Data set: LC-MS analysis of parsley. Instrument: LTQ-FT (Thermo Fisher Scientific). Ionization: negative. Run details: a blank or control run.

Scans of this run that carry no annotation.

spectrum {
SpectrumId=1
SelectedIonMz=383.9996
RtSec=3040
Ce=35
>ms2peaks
336.0467   34
337.1643   386
338.1897   217
339.0952   88
341.2188   40
347.7532   62
353.0819   273
354.0717   113
364.2398   36
365.2480   108
366.0830   72
368.1302   53
369.1404   999
370.1364   339
}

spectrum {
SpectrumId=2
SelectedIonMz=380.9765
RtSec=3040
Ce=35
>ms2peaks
239.3038   113
253.0893   140
273.2444   94
285.1051   999
285.8235   188
335.0486   141
336.2759   86
337.1677   780
339.0303   116
350.8423   65
360.9950   363
362.1645   488
363.1776   605
367.1920   105
}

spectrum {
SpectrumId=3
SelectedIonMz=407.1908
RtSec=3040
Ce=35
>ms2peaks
255.2816   131
273.2921   203
311.0219   369
317.3116   145
319.0967   101
339.1165   103
345.0426   138
346.2284   199
359.3114   120
361.1656   710
363.1498   166
373.1737   153
389.1553   999
392.0105   191
}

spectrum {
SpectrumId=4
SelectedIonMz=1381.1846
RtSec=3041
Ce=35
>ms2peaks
1234.7250   999
}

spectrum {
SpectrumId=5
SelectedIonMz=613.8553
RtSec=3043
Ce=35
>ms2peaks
182.9296   308
473.2764   216
484.3782   549
493.3234   337
497.9564   220
509.0765   857
533.4507   288
541.9778   262
550.2800   887
567.6995   999
569.5453   392
578.3906   379
586.5685   264
590.7368   643
}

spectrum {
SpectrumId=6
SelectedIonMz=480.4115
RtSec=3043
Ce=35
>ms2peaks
194.8976   425
272.0837   245
294.9810   255
329.1120   231
331.0003   225
345.2406   336
373.2984   334
377.6577   660
390.8893   312
411.9720   438
440.1809   225
444.0349   242
462.4284   999
464.1212   682
}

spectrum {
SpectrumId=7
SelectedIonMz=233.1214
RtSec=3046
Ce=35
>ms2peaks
215.1691   999
217.1242   27
}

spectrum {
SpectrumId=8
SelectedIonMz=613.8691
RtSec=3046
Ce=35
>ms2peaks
483.9813   284
534.2263   691
539.9198   488
545.3183   317
555.4359   303
557.8050   323
567.2066   196
568.1210   712
569.1425   221
592.3305   638
593.9184   490
595.3776   656
596.0544   999
605.0108   211
}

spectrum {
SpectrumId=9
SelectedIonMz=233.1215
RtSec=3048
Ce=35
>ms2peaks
215.0944   999
}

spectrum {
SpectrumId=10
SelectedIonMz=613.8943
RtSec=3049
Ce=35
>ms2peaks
468.0121   783
469.2501   879
518.0712   559
528.8603   501
531.4110   559
545.2816   549
553.1025   453
562.7659   595
567.3401   488
568.2094   687
574.2072   747
595.6439   999
596.3407   486
604.7059   772
}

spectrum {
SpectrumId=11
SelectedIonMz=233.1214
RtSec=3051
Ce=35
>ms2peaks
215.1442   999
217.0288   21
}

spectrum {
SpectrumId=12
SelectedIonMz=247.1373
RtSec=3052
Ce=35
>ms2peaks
229.1447   999
231.0807   27
}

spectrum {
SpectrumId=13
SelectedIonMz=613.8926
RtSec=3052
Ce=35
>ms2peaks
513.6653   458
517.6688   246
518.2806   363
551.8781   376
555.3226   166
555.9713   176
566.9122   176
567.6632   999
568.2773   910
569.1606   236
578.3408   336
584.7792   372
590.8358   376
596.3927   311
}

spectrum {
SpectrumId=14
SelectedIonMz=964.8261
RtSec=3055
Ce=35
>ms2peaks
788.0628   260
889.4666   999
896.5021   318
935.9350   735
}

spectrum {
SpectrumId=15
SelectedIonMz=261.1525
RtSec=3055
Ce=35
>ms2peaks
192.9961   26
214.9075   24
217.1322   83
243.1573   999
}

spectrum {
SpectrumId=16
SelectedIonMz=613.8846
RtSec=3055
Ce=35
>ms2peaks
283.0329   158
412.1711   300
455.4180   244
545.9343   301
555.3103   477
555.9634   185
558.7264   478
560.1229   294
567.8837   295
569.5862   556
570.2034   184
594.1141   235
595.4567   788
604.3435   999
}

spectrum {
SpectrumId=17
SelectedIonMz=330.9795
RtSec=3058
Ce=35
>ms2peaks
168.9783   39
185.1458   49
209.2437   72
228.9395   39
234.9351   314
243.1442   73
259.0928   47
284.9753   999
287.0490   104
295.1906   159
303.2120   64
310.9874   156
312.2253   94
313.3333   979
}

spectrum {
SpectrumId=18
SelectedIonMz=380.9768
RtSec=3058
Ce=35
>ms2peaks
169.2151   87
250.2766   84
284.8694   413
301.2180   220
321.2134   204
329.0352   115
334.3842   101
335.1838   207
336.8953   931
361.1287   448
362.2956   132
363.2655   999
367.3859   86
372.4510   110
}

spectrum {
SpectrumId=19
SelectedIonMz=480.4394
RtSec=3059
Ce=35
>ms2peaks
266.2249   260
281.0810   306
340.2553   295
385.0337   231
392.4242   487
393.4164   530
396.7101   149
406.0108   467
434.1091   999
434.8741   195
442.9668   453
444.1607   332
452.5433   329
462.0514   659
}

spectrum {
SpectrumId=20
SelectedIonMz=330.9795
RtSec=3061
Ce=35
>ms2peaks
215.0489   39
223.7829   72
234.8470   121
236.8895   31
241.2458   46
263.0093   111
269.2210   184
271.2646   65
285.1226   497
289.1057   72
295.1362   126
299.0962   49
310.8624   45
313.1226   999
}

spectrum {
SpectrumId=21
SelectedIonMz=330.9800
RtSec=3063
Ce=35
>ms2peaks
201.2058   183
231.0783   51
235.0497   212
241.2243   46
242.9492   86
270.9309   79
273.1047   40
284.9485   634
287.2093   136
291.3146   80
295.3212   54
311.0325   343
313.2231   999
322.2287   85
}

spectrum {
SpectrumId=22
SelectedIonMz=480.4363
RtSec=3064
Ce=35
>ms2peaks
145.9819   81
280.8958   185
331.1234   153
350.0108   95
393.1958   100
414.9129   217
430.9193   108
434.3266   999
436.0002   100
436.9789   100
444.2593   253
461.1158   367
461.9862   522
462.9953   117
}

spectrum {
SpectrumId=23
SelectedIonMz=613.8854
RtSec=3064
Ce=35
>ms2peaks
252.9861   356
308.0779   524
421.3777   158
426.2682   683
477.7815   158
483.3427   120
509.0915   387
526.7849   139
530.2272   403
568.1273   516
569.5833   506
572.3581   100
594.3651   318
595.7062   999
}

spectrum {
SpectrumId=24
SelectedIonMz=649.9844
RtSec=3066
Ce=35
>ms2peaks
508.2827   191
522.0850   713
534.2014   305
541.4839   203
549.2701   237
554.7100   424
565.7353   113
577.3430   177
582.2999   583
603.5901   999
605.2024   434
621.5915   556
630.8264   114
631.8505   965
}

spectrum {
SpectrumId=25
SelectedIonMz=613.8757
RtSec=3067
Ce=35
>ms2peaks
325.3407   390
456.0810   488
461.5268   225
485.4427   225
516.1680   388
524.7543   999
552.0783   355
567.9404   511
570.7470   300
582.8491   318
587.9249   261
596.1065   338
597.0103   248
605.1071   238
}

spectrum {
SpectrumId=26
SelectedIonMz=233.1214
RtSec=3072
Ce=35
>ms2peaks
215.1050   999
}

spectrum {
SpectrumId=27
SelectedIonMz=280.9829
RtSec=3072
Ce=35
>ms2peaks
96.9358   25
139.1829   25
150.9480   35
184.9783   21
213.1807   49
235.0859   294
237.0930   937
253.1802   23
261.1346   79
263.0965   655
264.1044   71
265.0758   999
266.2030   26
}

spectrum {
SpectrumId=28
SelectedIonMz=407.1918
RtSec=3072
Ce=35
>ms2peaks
134.9796   103
299.2663   75
307.1808   104
311.0461   635
317.2008   75
319.2180   70
361.0868   999
363.0360   380
369.6682   73
370.3556   167
373.3619   360
387.9599   144
389.0322   633
397.4616   107
}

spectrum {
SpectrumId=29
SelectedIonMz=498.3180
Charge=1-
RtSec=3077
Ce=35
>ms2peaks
311.2075   745
325.2184   290
325.8828   27
339.3804   999
413.3131   52
441.8862   28
452.1064   120
453.1374   68
454.2196   23
455.0013   34
456.0729   24
471.2424   25
477.9202   26
479.9754   152
}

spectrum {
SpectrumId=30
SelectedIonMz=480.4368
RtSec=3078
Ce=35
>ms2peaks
281.1548   791
281.8811   200
295.0701   163
352.1213   223
409.2138   183
417.3156   315
420.1024   807
422.2918   300
434.4771   765
436.0730   247
437.0467   536
446.1717   166
459.9909   164
462.9172   999
}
